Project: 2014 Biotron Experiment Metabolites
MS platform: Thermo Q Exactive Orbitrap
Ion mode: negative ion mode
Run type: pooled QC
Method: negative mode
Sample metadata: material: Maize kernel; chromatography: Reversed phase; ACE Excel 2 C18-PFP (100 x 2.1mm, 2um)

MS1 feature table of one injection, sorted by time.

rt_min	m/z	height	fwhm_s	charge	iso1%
13.08	519.2162	2.3e4	5	1	41
13.08	261.1129	1.6e4	3	-	-
13.09	295.1550	1.1e5	4	1	20
13.09	351.2305	2.0e4	3	-	-
13.10	363.1426	2.2e4	5	-	-
13.10	301.2378	2.0e4	6	-	-
13.10	138.0196	1.6e4	3	-	-
13.10	140.9861	1.4e5	4	-	-
13.10	321.1738	2.0e4	5	-	-
13.10	91.0277	1.8e4	1	-	-
13.10	305.0221	1.7e4	3	-	-
13.10	339.2537	1.6e4	9	-	-
13.10	510.8814	1.6e4	21	-	-
13.11	91.0126	4.9e4	25	-	-
13.11	113.0167	4.6e4	1	-	-
13.11	243.1959	1.6e4	4	-	-
13.12	112.9606	2.6e4	6	-	-
13.12	112.8601	1.9e4	4	-	-
13.12	307.1902	1.7e4	4	-	-
13.13	112.9546	4.1e4	1	-	-
13.14	93.0075	1.0e5	34	-	-
13.14	90.9804	3.1e4	8	-	-
13.14	112.9539	5.1e4	7	-	-
13.14	279.1636	2.7e4	5	-	-
13.15	112.9726	7.0e4	3	-	-
13.15	90.9939	4.2e4	3	-	-
13.17	396.9906	3.1e4	5	-	-
13.17	140.9861	1.4e5	4	-	-
13.18	113.0113	2.6e4	9	-	-
13.19	113.0166	5.1e4	4	-	-
13.19	91.0258	3.2e4	4	-	-
13.20	381.2257	3.5e4	5	-	-
13.20	254.0434	1.7e4	19	-	-
13.21	142.9817	8.1e4	25	-	-
13.21	314.2414	3.3e4	5	-	-
13.22	140.9861	1.4e5	5	-	-
13.22	564.3308	2.7e4	6	1	31
13.22	447.1968	1.5e4	3	-	-
13.22	233.1545	1.5e4	2	-	-
13.23	377.1611	9.9e4	5	-	-
